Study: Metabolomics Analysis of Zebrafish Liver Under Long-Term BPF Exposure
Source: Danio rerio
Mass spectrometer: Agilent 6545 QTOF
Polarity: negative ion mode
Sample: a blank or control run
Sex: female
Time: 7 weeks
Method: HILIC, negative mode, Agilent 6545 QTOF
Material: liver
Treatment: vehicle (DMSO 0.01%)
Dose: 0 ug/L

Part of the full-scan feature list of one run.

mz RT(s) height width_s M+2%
101.1 132 3.8e2 9 -
293.1 132 3.7e2 18 -
473.3 132 3.4e2 10 -
228.1 134 4.1e2 13 -
227.1 134 3.7e2 7 -
293.1 135 4.5e2 22 -
232.1 135 4.2e2 11 -
85.0 135 4.1e2 18 -
318.5 135 3.1e2 8 -
106.0 136 4.6e2 88 -
224.1 136 4.4e2 8 -
343.1 136 2.9e2 12 -
284.3 137 3.6e2 105 -
101.1 138 4.0e2 9 -
256.2 139 4.4e2 10 -
485.1 139 4.3e2 92 -
175.0 139 3.3e2 11 -
270.0 139 3.2e2 7 -
411.1 141 3.4e2 17 -
256.2 144 4.4e2 8 -
174.0 144 4.1e2 40 -
101.1 145 4.2e2 6 -
475.2 147 4.6e2 14 -
343.1 148 3.1e2 11 -
293.2 151 4.2e2 19 -
499.1 153 3.6e2 44 -
440.9 153 3.0e2 23 -
171.1 154 2.7e2 7 -
188.1 156 3.6e2 5 -
101.1 156 3.4e2 6 -
126.9 158 4.4e2 7 -
258.0 159 4.2e2 8 -
136.0 160 4.5e2 111 -
339.9 163 4.6e2 6 -
313.9 163 3.4e2 11 -
101.1 165 3.5e2 14 -
101.0 167 4.4e2 15 -
183.0 167 3.1e2 8 -
329.1 168 4.5e2 7 -
254.0 170 3.8e2 14 -
448.0 171 4.6e2 13 -
531.1 173 3.9e2 9 -
499.2 173 2.6e2 12 -
187.0 174 3.5e2 10 -
71.0 177 4.2e2 17 -
101.1 178 4.4e2 6 -
149.0 179 4.3e2 12 -
85.0 179 4.0e2 18 -
217.1 183 3.4e2 19 -
259.1 184 3.7e2 16 -
174.0 184 3.4e2 15 -
85.0 188 3.3e2 22 -
238.1 188 3.0e2 9 -
256.2 190 4.4e2 23 -
106.0 190 3.6e2 41 -
425.0 190 3.0e2 8 -
243.1 192 3.5e2 6 -
136.0 193 4.3e2 60 -
180.0 195 4.2e2 14 -
87.0 196 4.6e2 7 -
198.0 196 3.9e2 8 -
101.0 196 3.7e2 25 -
256.2 197 4.1e2 9 -
178.0 198 2.9e2 9 -
370.0 199 4.6e2 9 -
293.2 199 4.2e2 35 -
326.1 199 2.8e2 9 -
221.1 199 2.7e2 10 -
297.2 199 4.2e2 70 -
174.0 199 4.1e2 44 -
238.1 199 3.2e2 8 -
440.9 200 3.1e2 17 -
101.1 201 4.3e2 23 -
256.2 201 3.9e2 9 -
338.9 202 4.0e2 52 -
293.1 203 4.3e2 5 -
173.0 204 2.4e2 7 -
87.0 206 4.6e2 9 -
293.2 206 3.8e2 10 -
143.1 208 4.6e2 18 -
322.1 208 3.4e2 7 -
410.1 209 4.3e2 17 -
127.0 211 3.8e2 13 -
256.2 211 3.0e2 7 -
392.1 212 3.8e2 10 -
351.0 213 3.4e2 13 -
343.0 215 4.5e2 47 -
159.0 216 4.0e2 10 -
272.9 220 3.8e2 80 -
216.1 220 3.7e2 16 -
326.0 221 4.4e2 19 -
103.0 222 2.5e2 16 -
85.0 224 4.3e2 20 -
215.1 224 3.8e2 46 -
352.1 226 4.0e2 13 -
355.0 228 4.0e2 13 -
143.1 229 4.6e2 7 -
408.1 229 3.4e2 12 -
256.2 229 3.4e2 18 -
429.2 229 3.4e2 12 -
